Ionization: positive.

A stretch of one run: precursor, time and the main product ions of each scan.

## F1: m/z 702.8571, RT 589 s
Tall, > 40 %:
226.9505
Medium, 10–40 %:
226.9752 362.9269 430.9136
Short, ≤ 10 %:
198.9592 200.9517 216.9259 216.9298 220.9305 225.0544 242.9306 273.9385 294.9348 298.9417 298.9729 298.9893 305.8628 306.8406 306.8944 329.2396 337.9263 387.9855 404.8946 488.9123 498.8391 498.8767 525.8252 560.9045 566.8916 572.1779 587.8436 596.8715 632.8130 647.7869 674.9258 701.1732

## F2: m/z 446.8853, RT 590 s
Tall, > 40 %:
226.9505
Medium, 10–40 %:
198.9546 200.9399 203.0250 214.0774 239.8456 242.2746 242.9227 242.9685 243.9454 245.1256 252.9621 254.9845 256.9413 267.2304 278.8733 288.9921 289.1794 291.1247 303.8048 308.2180 317.9197 327.0129 329.0174 331.9645 332.9303 347.3164 357.2516 365.1065 372.8900 381.0246 381.0724 386.9821 415.0610 427.8545 428.8874

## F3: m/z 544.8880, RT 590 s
Tall, > 40 %:
226.9507 305.1402
Medium, 10–40 %:
211.0196 216.9216 225.0529 270.9667 270.9761 272.9421 288.9268 294.7957 297.0154 305.1210 306.1464 322.9013 323.1451 323.1659 330.8148 343.1260 381.8052 388.9342 398.8278 408.9279 409.9115 431.8894 471.7927 504.8609 538.9950
Short, ≤ 10 %:
202.9901 226.9814 314.8581 318.9769 340.9214 356.9313 364.8248 435.0500 486.9949

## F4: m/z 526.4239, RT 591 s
Tall, > 40 %:
226.9489 327.1989
Medium, 10–40 %:
200.9518 216.9394 256.9610 257.2470 269.9474 275.8878 284.9578 289.1560 304.9613 307.0294 322.9756 327.2351 328.2079 335.0253 346.0736 362.0330 509.4091 524.5976
Short, ≤ 10 %:
197.0302 225.0391 225.0850 262.9237 265.9782 284.9053 315.3103 320.9457 328.8453 333.8247 336.9393 366.9516 458.0776 478.7469 495.8724 524.8568

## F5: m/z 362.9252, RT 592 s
Tall, > 40 %:
225.0535 226.9535
Medium, 10–40 %:
198.9537 218.0127 218.8611 226.9307 246.1284 293.2127 315.2043 329.3140
Short, ≤ 10 %:
197.0968 200.9473 218.0285 225.2183 226.9907 228.8881 229.0086 244.9051 253.8760 269.9827 281.3533 284.9570 285.0164 287.0280 294.8770 306.0181 309.1754 319.2285 320.1536 321.0033 335.0480 335.9172 349.1503 349.9439

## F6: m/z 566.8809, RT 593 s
Tall, > 40 %:
226.9509 362.9227
Medium, 10–40 %:
430.9099
Short, ≤ 10 %:
198.9543 200.9502 220.9368 225.0504 225.0581 225.0759 226.9731 288.9234 294.9361 294.9504 294.9637 296.9650 304.9657 308.8929 322.9398 322.9524 338.9414 361.0276 362.0269 362.9551 363.9344 370.9004 371.2323 371.2630 385.2344 387.9904 394.9912 457.0036 498.8958 500.9183 540.8828

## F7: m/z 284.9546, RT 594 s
Tall, > 40 %:
197.0968 201.1709 203.0010 205.0104 224.0665 225.1310 235.2191 237.0327 251.1781 267.2279 267.2455 269.2450 269.2688 283.2773
Medium, 10–40 %:
199.0531 207.1662 208.8839 209.0432 212.1110 214.9384 218.9200 223.1691 226.9515 237.0822 250.1796 261.2682 266.8702 283.1510

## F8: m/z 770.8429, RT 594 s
Tall, > 40 %:
226.9518
Medium, 10–40 %:
200.9568 225.0522 362.9235 430.9207 498.8978
Short, ≤ 10 %:
198.9560 203.0010 216.9224 220.9366 226.0658 226.9719 226.9824 227.9581 236.9309 242.9241 246.9601 247.0467 279.9103 281.8979 284.9582 355.0157 374.8940 404.9747 430.8994 436.8752 451.9908 478.8373 498.9283 512.8480 566.8831 572.8079 620.8752 675.8455 710.5315 761.5743

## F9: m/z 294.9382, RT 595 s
Tall, > 40 %:
226.9523
Medium, 10–40 %:
199.0358 199.9655 204.0690 219.1556 221.1134 225.0551 225.1247 225.1516 226.8961 232.1209 233.0431 236.9503 260.2523 264.1912
Short, ≤ 10 %:
196.1481 205.0630 219.2735 222.1618 227.0483 227.0599 230.2148 234.0771 237.0186 293.2914

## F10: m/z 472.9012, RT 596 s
Tall, > 40 %:
200.9527
Medium, 10–40 %:
198.9574 225.0483 226.9608 267.0990 294.9238 308.8969 336.9309 379.0262 413.2642 459.2894
Short, ≤ 10 %:
204.9096 222.8742 225.0942 233.2161 252.1471 266.8902 270.9721 270.9872 278.8886 280.9555 284.9544 288.9530 289.8254 295.9272 298.9893 334.9244 336.9674 370.9387 377.1737 403.8757 405.0795 407.0202 410.9421 446.7921 456.0158

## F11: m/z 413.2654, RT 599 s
Tall, > 40 %:
413.2629
Medium, 10–40 %:
200.9515 210.9030 210.9729 220.9405 225.0543 226.9521 226.9735 265.2627 345.0711 387.9835 411.2926
Short, ≤ 10 %:
195.1075 195.1289 218.8702 220.8859 223.8809 224.9243 228.8974 232.9052 237.9056 238.9527 242.9303 251.9940 254.1956 272.9361 276.9160 284.9363 292.8616 327.9687 343.9553 356.9219 358.8796 359.0391 396.3980 411.1966

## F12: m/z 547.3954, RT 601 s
Tall, > 40 %:
305.1404
Medium, 10–40 %:
198.9545 211.0225 226.9507 323.1494 471.7902
Short, ≤ 10 %:
200.9430 200.9533 225.0540 225.0896 227.0368 241.0040 271.2267 272.9410 288.9231 290.7826 305.1633 305.2741 306.1414 306.8544 323.1737 337.8897 354.8154 361.0255 362.9290 381.7956 390.9037 392.9539 398.8964 408.8773 414.8677 426.7960 435.2752 453.7871 489.8029 522.0558

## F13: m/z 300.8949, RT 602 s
Tall, > 40 %:
245.1051 245.1194
Medium, 10–40 %:
203.0774 204.9183 207.1728 213.9252 215.1449 215.9157 232.9076 240.2380 242.9423 245.0790 250.9065 255.2021 268.1396 269.1633 270.9973 285.3060 299.1190
Short, ≤ 10 %:
228.7885 284.1436 288.2535 288.3392

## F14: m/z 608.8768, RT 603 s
Tall, > 40 %:
200.9543 226.9521 336.9225
Medium, 10–40 %:
200.9767 203.0163 242.9285 267.1014 284.9578 288.9217 316.8452 362.9154 376.8705 385.0392 404.9178 407.0099 462.8369 465.2201 467.0029 472.8889 472.9076 511.2027 535.8156 569.3655
Short, ≤ 10 %:
222.9679 273.1815 334.9304 343.2260 362.2951 383.9106 387.9764 425.9536 426.8323 427.8331 442.0128 475.4934 499.8387

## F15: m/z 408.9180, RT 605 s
Tall, > 40 %:
195.1226 272.9438
Medium, 10–40 %:
195.1481 201.9685 204.9509 204.9687 205.0025 205.9583 216.9201 217.0329 224.0619 226.9526 226.9837 229.9408 244.9123 248.1017 249.0768 250.1796 256.0220 263.2813 274.9377 280.1581 280.9041 285.0035 288.9232 313.0367 318.9305 330.9334 330.9863 337.8982 340.9355 360.3282 362.3068 362.9977 379.0262 406.3251

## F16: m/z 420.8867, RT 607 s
Tall, > 40 %:
216.9226 226.9482
Medium, 10–40 %:
198.9386 217.0032 218.9472 225.0492 226.9590 226.9779 228.0320 235.9404 236.8890 239.1504 254.9845 266.9828 267.1779 284.9148 287.0255 294.9795 303.2848 309.9943 311.9730 322.9508 322.9921 327.0046 327.8911 350.8199 351.8701 354.9003 355.0049 355.0233 361.9747 389.1986 401.9184 405.4000 415.0704 419.2569

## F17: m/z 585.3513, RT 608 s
Tall, > 40 %:
226.9518
Medium, 10–40 %:
198.9577 200.9799 216.9350 225.0530 226.9636 227.9534 241.0291 242.9323 243.9382 247.0353 264.2658 284.9492 288.9218 294.9413 311.0436 312.9866 319.0005 327.0069 338.9499 357.0163 362.9277 371.2323 372.2327 382.9184 388.9299 403.8915 412.9229 432.9453 447.8994 448.8899 450.9101 472.8759 498.8254 570.0270 585.3561

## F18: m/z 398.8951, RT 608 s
Tall, > 40 %:
194.9386 198.9559 262.9166 262.9332 272.8881 272.9042 296.2933
Medium, 10–40 %:
194.9494 197.1282 205.0674 212.9099 220.9337 221.0224 245.1471 246.8807 266.8952 271.2342 282.9141 283.2592 286.0615 291.0255 296.3192 300.8982 302.8611 303.9143 305.9244 309.2751 313.9092 323.8565 326.8607 328.9064 329.2560 329.8871 339.0247 381.3354 397.1725

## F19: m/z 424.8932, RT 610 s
Tall, > 40 %:
245.1174
Medium, 10–40 %:
203.0705 220.9353 239.1461 246.1195 288.9261
Short, ≤ 10 %:
195.1140 198.9593 204.0742 218.9970 220.9655 225.0368 226.9523 227.1060 246.1438 288.9713 329.9149 338.8076 356.9296 367.8406

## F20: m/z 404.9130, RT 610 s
Tall, > 40 %:
200.9518
Medium, 10–40 %:
195.1246 201.9598 204.9622 206.9878 207.1023 210.9755 224.9082 225.0538 226.9500 235.1440 252.9792 255.2143 259.1520 263.9250 267.0878 267.9491 267.9642 268.9549 279.2262 285.9735 295.7372 307.9439 330.9389 337.9263 339.0331 345.1288 350.3098 352.1889 356.9132 360.3159 364.9456 371.8975 375.8015 386.2867 399.0877

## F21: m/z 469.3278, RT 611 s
Tall, > 40 %:
200.9551 245.1192 245.1330 283.1749 469.3298
Medium, 10–40 %:
196.9658 204.9139 208.8773 216.9585 226.9524 235.8934 236.0251 244.9530 246.1236 247.1261 247.1381 254.8941 258.9649 262.9199 263.9275 277.9563 283.2077 288.9258 290.9489 300.8929 315.9957 323.0251 328.8148 330.9077 345.0805 345.8743 355.9053 362.9948 399.8679 428.7827 467.5450

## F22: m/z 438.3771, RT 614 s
Tall, > 40 %:
239.1464
Medium, 10–40 %:
195.1219 200.9536 226.9444 232.9070 239.1991 240.1516 300.8921
Short, ≤ 10 %:
227.2121 234.9046 236.9752 239.1763 242.9566 244.9698 245.9483 251.1127 254.9430 254.9894 262.9982 264.9556 269.0202 285.0113 300.9313 301.2080 305.8801 308.9521 309.1566 310.9275 342.9283 368.1871 369.9780 371.9713 382.8675 382.8826 387.9880 403.0025

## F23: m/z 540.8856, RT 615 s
Tall, > 40 %:
200.9520 226.9472 327.2035 336.9236
Medium, 10–40 %:
198.9525 225.0517 246.9420 265.0403 267.1060 268.9409 270.9510 270.9747 288.9176 331.8934 336.9525 403.0732 404.8607 404.9100 498.8566
Short, ≤ 10 %:
207.9381 220.9496 256.9619 267.9266 296.9889 324.8187 326.9105 328.9203 328.9397 329.9445 357.1822 358.9347 361.4087 384.8650 388.8649 396.9194 423.9340

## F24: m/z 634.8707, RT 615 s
Tall, > 40 %:
226.9508 362.9312
Medium, 10–40 %:
225.0565 361.0309 362.9529 430.9078 430.9314 498.9026
Short, ≤ 10 %:
207.8674 219.9019 226.9797 242.1889 242.9113 246.9483 256.9610 282.9681 290.8666 303.9241 309.0718 336.9380 350.9260 356.9119 372.9117 376.9229 413.2625 434.2331 434.9639 450.9091 458.8905 468.9650 498.8801 510.8739 531.0192 556.4449 573.9505 628.8594

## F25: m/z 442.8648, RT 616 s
Tall, > 40 %:
226.9578 375.9915 412.9600
Medium, 10–40 %:
202.9749 219.1964 221.1430 226.9030 236.9149 239.0081 239.1633 243.0640 250.9090 258.0222 262.1251 262.9237 272.8855 281.0632 288.1937 309.0839 313.0446 322.8815 325.9094 327.6527 334.2108 346.0508 351.9477 371.9654 377.1470 384.8680 393.0237 407.2637 413.9920 416.8625 424.7854 440.2156 441.3062

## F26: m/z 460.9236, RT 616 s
Tall, > 40 %:
198.9547 226.9519
Medium, 10–40 %:
198.9753 199.9569 200.9528 200.9694 203.0665 218.1280 220.9314 222.9519 225.0506 226.9791 232.8282 232.9064 250.1821 256.9487 259.0486 267.0378 272.2032 272.9361 275.8802 278.8963 304.8997 304.9720 315.0195 315.2287 316.8207 322.9095 322.9702 326.9742 332.8381 374.9147 375.9350 396.1877 398.9164 418.8245

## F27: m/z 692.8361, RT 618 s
Tall, > 40 %:
226.9518
Medium, 10–40 %:
200.9495 216.9227 220.9313 288.9306 304.9310 362.9257 420.8768 469.3294
Short, ≤ 10 %:
216.9765 218.9155 218.9698 226.0506 235.9415 242.9136 265.0522 267.9232 274.8945 306.8488 322.9615 385.1713 386.1754 402.8365 418.9247 420.8915 456.7418 457.8745 469.3546 488.8683 508.9692 530.8322 534.0890 566.8979 571.9471 658.6714 675.6156

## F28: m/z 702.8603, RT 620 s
Tall, > 40 %:
226.9506 430.9101
Medium, 10–40 %:
225.0524 362.9216 498.8986
Short, ≤ 10 %:
198.9579 200.9538 222.9314 226.9883 266.8873 288.2067 290.9340 293.0450 294.9328 301.2159 361.0172 362.9455 382.1370 386.8545 398.8308 420.8727 426.8522 440.9310 444.9721 458.8905 498.9185 507.1646 525.9481 532.1062 540.8924 566.8862 566.9791 571.1401 571.9391 590.9066 634.8896

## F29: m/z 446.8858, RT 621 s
Tall, > 40 %:
226.9524 242.9296 310.9653
Medium, 10–40 %:
203.0730 208.9127 219.0333 221.1408 225.0506 227.9673 234.9211 241.0277 241.9674 243.0449 254.8990 257.2064 264.8833 279.8839 281.8645 281.8979 304.9452 308.8902 311.0571 311.8513 317.2677 334.9456 336.8353 337.9122 341.2494 347.8815 369.8515 374.9710 378.8911 380.1734 395.0064 422.9700 431.5068

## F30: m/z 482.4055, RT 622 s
Tall, > 40 %:
226.9532 283.1740
Medium, 10–40 %:
198.9527 210.9066 221.1428 225.0516 278.9801 284.1635 288.9218 306.8996 354.9349 367.0674 412.1644 413.1562
Short, ≤ 10 %:
194.9279 200.9755 204.9271 229.2171 232.9099 241.2298 245.1160 255.2094 257.2580 274.9351 277.9716 278.8835 301.0097 304.8811 304.8944 307.9922 346.9342 399.8128 413.0270 415.8747 438.9061 453.0068

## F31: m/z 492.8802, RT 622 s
Tall, > 40 %:
226.9503 288.9206
Medium, 10–40 %:
198.9516 200.9495 205.1200 208.0021 215.0753 220.9327 220.9447 225.0536 243.1165 251.0448 288.9452 289.1534 290.8609 291.8408 300.8743 309.0678 328.0158 331.8223 343.7906 346.8629 348.7928 356.0346 359.9447 381.7989 413.8207 422.8189 422.9984 423.9655 424.8011 426.0009 458.9498 465.9911 484.7982 490.7418

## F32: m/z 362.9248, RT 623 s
Tall, > 40 %:
226.9500
Medium, 10–40 %:
225.0507 225.0803 226.0515 238.8935 295.9569 318.9183
Short, ≤ 10 %:
201.1665 205.1309 209.8785 212.9143 224.9128 225.1815 225.9126 234.9211 241.8793 248.8932 251.0060 251.1224 265.9033 276.1930 276.8650 277.2115 278.1835 303.0262 306.0396 307.0634 319.1109 319.1328 321.0609 322.9123 329.3452 331.1812 336.8999 360.3223 360.7031

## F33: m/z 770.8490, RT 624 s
Tall, > 40 %:
226.9512
Medium, 10–40 %:
198.9549 200.9507 362.9326 430.9095 566.8867 634.9053
Short, ≤ 10 %:
216.9190 218.9132 232.9099 234.9269 247.1424 267.9260 272.9410 288.9119 294.9205 294.9348 294.9492 341.0245 351.0780 391.2428 400.8327 402.8949 424.8988 426.9374 449.0308 473.0164 498.8262 498.8916 498.9123 498.9553 550.8063 581.9033 588.9822 597.9549 751.4985

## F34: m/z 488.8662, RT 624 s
Tall, > 40 %:
216.9235 226.9410 226.9538
Medium, 10–40 %:
198.9569 200.9484 218.9110 222.1458 225.0589 242.9234 264.9631 280.8810 282.9131 283.9320 288.8021 288.9197 293.0424 308.9547 309.2158 309.2804 317.9716 322.9625 327.8329 330.0289 336.7932 357.1533 361.0288 423.0033 432.8911 439.0602 439.1114 441.0671 444.9787 453.3701 459.8452 483.9021 486.1791

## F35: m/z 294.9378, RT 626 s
Tall, > 40 %:
203.0681 225.0517 226.9534
Medium, 10–40 %:
208.1324 208.8817 215.1067 217.0915 219.9200 225.0965 225.2412 226.9745 226.9860 227.0529 227.0921 231.1750 239.8575 246.1428 252.1277 254.9307 258.1943 261.1495 264.1937 269.9550 277.1784 281.0530 289.6925 293.1865

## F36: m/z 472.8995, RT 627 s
Tall, > 40 %:
200.9525
Medium, 10–40 %:
197.8777 226.9481 227.9557 275.8877 317.8564 336.9325
Short, ≤ 10 %:
197.0259 200.9907 201.0037 216.9269 218.9902 227.1729 229.9036 233.2160 240.9564 247.9529 249.0574 253.2105 262.9188 269.0202 283.1639 287.0254 289.8254 337.2625 340.7857 352.9535 353.9118 356.1501 361.9601 362.9306 382.9393 385.9649 424.8201 424.8958 428.9825

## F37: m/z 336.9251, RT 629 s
Tall, > 40 %:
225.0507 245.1150
Medium, 10–40 %:
196.9228 197.8906 198.0673 198.9559 200.9570 203.0730 203.8788 205.2011 207.1750 209.8785 212.1422 214.9832 215.9000 225.0735 226.2141 236.8772 239.1562 240.8732 240.9350 245.2982 247.2368 253.8662 262.2564 267.9140 269.2713 279.0037 282.8883 295.8978 302.1688 303.2314 320.7126 335.0452 335.1769 335.2666

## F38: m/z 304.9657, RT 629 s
Tall, > 40 %:
245.1147
Medium, 10–40 %:
194.9643 209.1561 211.0266 223.1714 225.0437 231.0377 259.2383 266.8627 287.1577 303.1888
Short, ≤ 10 %:
201.1340 201.1709 202.9269 203.1057 204.9271 206.8975 229.1221 238.7398 245.1927 246.1164 247.1068 247.2007 260.3066 277.9180 285.0216 287.2018

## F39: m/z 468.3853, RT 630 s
Tall, > 40 %:
245.1189 283.1745
Medium, 10–40 %:
225.0534 239.1492 245.1611 246.1200 262.9213 262.9487 266.9792 272.9000 283.1587 288.9204 294.9179 318.9376 355.8930 398.8942 404.9001 448.0809
Short, ≤ 10 %:
206.9789 229.2171 246.9504 263.1521 263.9200 267.1228 329.1729 330.8999 340.9440 352.9219 359.9447 371.1539 409.8133 410.7993 422.1204 440.9610 447.0186 466.8308

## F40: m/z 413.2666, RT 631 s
Tall, > 40 %:
225.0527 226.9561 278.8965 301.1453 384.9370 387.9879 413.2653
Medium, 10–40 %:
195.1225 197.2258 198.1470 206.8909 207.1331 208.9481 210.9821 216.9494 228.8881 232.9127 232.9823 233.1015 245.1088 253.1399 255.0627 256.9732 262.9201 271.1636 277.0408 278.9167 285.1508 287.1992 301.1611 303.1621 347.2365 350.3842 354.9378 387.9704 397.2305
